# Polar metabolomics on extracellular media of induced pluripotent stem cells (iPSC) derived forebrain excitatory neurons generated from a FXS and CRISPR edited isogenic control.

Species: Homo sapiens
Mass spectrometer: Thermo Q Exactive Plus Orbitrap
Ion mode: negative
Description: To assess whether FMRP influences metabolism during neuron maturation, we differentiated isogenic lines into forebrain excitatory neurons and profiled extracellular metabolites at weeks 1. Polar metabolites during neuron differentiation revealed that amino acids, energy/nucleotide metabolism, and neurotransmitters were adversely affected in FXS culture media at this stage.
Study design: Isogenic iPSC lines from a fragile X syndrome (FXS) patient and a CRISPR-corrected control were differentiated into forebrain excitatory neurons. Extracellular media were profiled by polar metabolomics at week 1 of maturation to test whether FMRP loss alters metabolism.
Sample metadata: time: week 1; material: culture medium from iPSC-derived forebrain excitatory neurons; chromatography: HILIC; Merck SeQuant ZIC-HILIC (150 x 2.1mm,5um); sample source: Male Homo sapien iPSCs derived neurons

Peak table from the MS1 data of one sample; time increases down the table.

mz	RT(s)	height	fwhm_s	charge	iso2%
113.023	6	3.1e4	6	-	-
220.146	6	3.1e4	4	-	-
94.037	8	5.7e4	38	-	-
126.055	8	3.4e4	6	-	-
117.020	11	2.4e5	7	-	-
106.043	11	1.2e5	39	-	-
106.036	11	1.2e5	13	-	-
109.051	11	5.9e4	20	-	-
134.059	11	5.6e4	7	-	-
160.087	11	5.4e4	17	-	-
147.075	11	5.2e4	6	-	-
173.065	11	5.0e4	23	-	-
125.054	11	4.6e4	10	-	-
157.086	11	4.4e4	12	-	-
194.056	11	4.2e4	16	-	-
182.056	11	3.9e4	9	-	-
185.070	11	3.7e4	9	-	-
101.982	11	3.5e4	6	-	-
247.095	11	3.4e4	4	-	-
148.087	11	3.4e4	9	-	-
178.025	11	3.4e4	6	-	-
224.068	11	3.1e4	4	-	-
106.045	11	3.1e4	9	-	-
215.057	12	6.9e4	15	-	-
188.046	12	6.8e4	9	-	-
107.031	12	5.9e4	13	-	-
204.052	12	5.5e4	9	-	-
201.041	12	4.8e4	19	-	-
178.081	12	4.7e4	10	-	-
214.092	12	4.6e4	6	-	-
90.970	12	3.7e4	10	-	-
135.044	14	4.7e4	7	-	-
162.041	14	3.9e4	10	-	-
117.020	17	1.7e5	4	-	-
217.109	17	4.6e4	10	-	-
165.018	17	4.2e4	12	-	-
91.012	17	3.8e4	7	-	-
113.023	17	3.7e4	6	-	-
221.068	18	4.0e4	12	-	-
128.071	18	3.1e4	12	-	-
144.044	20	4.9e4	12	-	-
137.939	21	4.6e4	15	-	-
130.929	21	4.4e4	13	-	-
151.039	21	3.8e4	10	-	-
117.020	24	1.8e5	7	-	-
112.984	24	3.8e4	9	-	-
188.065	24	3.1e4	6	-	-
192.041	25	3.0e4	6	-	-
133.991	27	4.6e4	10	-	-
71.012	27	3.7e4	10	-	-
120.032	28	5.8e4	51	-	-
194.056	28	4.7e4	16	-	-
163.050	28	4.4e4	9	-	-
167.045	28	4.4e4	13	-	-
145.059	28	4.3e4	7	-	-
211.081	28	4.2e4	17	-	-
127.014	28	3.9e4	12	-	-
106.005	28	3.7e4	6	-	-
135.044	28	3.4e4	9	-	-
106.036	30	1.1e5	15	-	-
176.065	30	6.3e4	80	-	-
175.025	30	5.6e4	35	-	-
208.062	30	5.0e4	23	-	-
214.092	30	4.3e4	9	-	-
126.055	30	4.0e4	16	-	-
198.041	30	3.6e4	6	-	-
235.083	31	3.5e4	4	-	-
172.957	33	9.1e4	103	-	-
163.025	33	3.2e4	7	-	-
122.966	34	4.9e4	15	-	-
165.018	34	4.3e4	7	-	-
188.082	36	7.4e4	38	-	-
141.020	36	6.4e4	31	-	-
190.081	36	5.4e4	25	-	-
202.109	36	3.8e4	6	-	-
90.970	36	3.8e4	6	-	-
161.035	36	3.5e4	6	-	-
203.076	36	3.2e4	7	-	-
215.057	37	6.1e4	17	-	-
130.929	37	5.2e4	7	-	-
162.041	37	4.3e4	28	-	-
77.013	37	3.9e4	12	-	-
117.020	39	2.4e5	19	-	-
106.036	39	1.1e5	23	-	-
106.044	39	1.0e5	20	-	-
154.086	39	7.4e4	119	-	-
199.081	39	6.9e4	15	-	-
186.067	39	6.5e4	57	-	-
121.003	39	6.1e4	28	-	-
127.014	39	5.7e4	19	-	-
108.027	39	5.7e4	29	-	-
110.071	39	5.6e4	29	-	-
99.055	39	5.5e4	19	-	-
123.038	39	5.3e4	38	-	-
160.087	39	5.0e4	22	-	-
182.056	39	4.6e4	20	-	-
136.998	39	3.9e4	7	-	-
76.987	40	8.1e4	13	-	-
109.051	40	5.5e4	23	-	-
85.039	40	5.4e4	31	-	-
